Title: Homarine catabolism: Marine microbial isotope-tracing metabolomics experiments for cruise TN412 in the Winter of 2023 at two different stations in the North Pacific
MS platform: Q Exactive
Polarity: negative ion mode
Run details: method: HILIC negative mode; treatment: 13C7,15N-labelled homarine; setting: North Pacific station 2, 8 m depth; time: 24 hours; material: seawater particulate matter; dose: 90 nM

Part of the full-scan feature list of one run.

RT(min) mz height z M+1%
0.08 126.030 5.0e5 - -
0.08 87.008 4.4e5 - -
0.08 112.039 3.7e5 - -
0.08 154.061 3.2e5 - -
0.08 158.035 2.8e5 - -
0.08 124.015 2.4e5 - -
0.08 165.041 2.3e5 - -
0.08 112.998 2.2e5 - -
0.08 88.003 2.0e5 - -
0.08 112.985 1.4e5 - -
0.09 63.991 5.5e5 - -
0.09 303.903 3.8e5 - -
0.09 96.044 2.8e5 - -
0.09 76.969 2.6e5 - -
0.09 101.981 2.1e5 - -
0.09 99.008 1.2e5 - -
0.13 356.885 2.5e5 - -
0.15 739.260 5.4e5 - -
0.15 648.119 5.0e5 - -
0.15 633.294 5.0e5 - -
0.15 789.404 4.8e5 - -
0.15 161.975 4.7e5 - -
0.15 760.752 4.2e5 - -
0.15 873.378 3.7e5 - -
0.15 724.773 3.0e5 - -
0.15 792.243 2.7e5 - -
0.15 409.867 2.6e5 - -
0.15 772.746 2.5e5 - -
0.15 767.747 2.2e5 3 72
0.15 845.225 2.1e5 - -
0.15 719.430 2.0e5 - -
0.15 568.813 1.9e5 - -
0.15 84.990 1.2e5 - -
0.15 133.944 1.0e5 - -
0.16 767.414 4.9e5 - -
0.16 441.864 4.5e5 - -
0.16 749.762 3.9e5 - -
0.16 296.908 3.8e5 - -
0.16 442.865 2.8e5 - -
0.16 780.759 2.6e5 - -
0.16 789.739 2.4e5 - -
0.16 663.807 2.3e5 - -
0.16 114.935 1.7e5 - -
0.16 789.779 1.3e5 - -
0.18 159.067 5.3e5 - -
0.18 652.789 5.2e5 - -
0.18 389.877 4.5e5 - -
0.18 202.952 4.3e5 - -
0.18 67.029 3.9e5 - -
0.18 568.834 3.6e5 - -
0.18 89.013 2.9e5 - -
0.18 171.960 2.7e5 - -
0.18 184.062 2.4e5 - -
0.18 135.055 2.4e5 - -
0.18 527.331 2.4e5 - -
0.18 431.869 2.3e5 - -
0.18 117.019 1.7e5 - -
0.18 92.032 1.7e5 - -
0.18 256.236 1.2e5 - -
0.19 402.872 5.4e5 - -
0.19 719.264 5.4e5 2 94
0.19 707.770 5.4e5 - -
0.19 537.833 4.6e5 - -
0.19 866.716 3.3e5 - -
0.19 683.774 3.0e5 - -
0.19 277.925 2.8e5 - -
0.19 610.824 2.2e5 - -
0.19 825.061 1.9e5 - -
0.19 747.788 1.8e5 - -
0.19 61.961 1.3e5 - -
0.21 378.886 3.9e5 - -
0.21 633.796 3.5e5 - -
0.21 739.761 3.1e5 - -
0.21 686.779 2.9e5 - -
0.21 614.802 2.6e5 - -
0.21 697.108 2.1e5 - -
0.21 515.832 1.9e5 - -
0.21 727.780 1.7e5 - -
0.21 652.817 1.6e5 - -
0.21 648.454 1.3e5 - -
0.21 711.434 1.2e5 - -
0.22 283.265 4.3e5 - -
0.22 189.942 4.1e5 - -
0.22 803.071 4.0e5 - -
0.22 772.246 3.4e5 - -
0.22 716.789 2.6e5 - -
0.22 356.904 2.6e5 - -
0.22 190.943 2.6e5 - -
0.22 655.290 2.4e5 - -
0.22 732.428 2.3e5 - -
0.22 746.755 2.0e5 - -
0.24 860.047 4.5e5 - -
0.24 560.817 4.1e5 - -
0.24 813.735 4.0e5 - -
0.24 838.057 3.9e5 - -
0.24 336.901 3.6e5 - -
0.24 719.096 3.0e5 - -
0.24 825.227 2.9e5 - -
0.24 454.352 2.6e5 2 66
0.24 315.402 1.5e5 - -
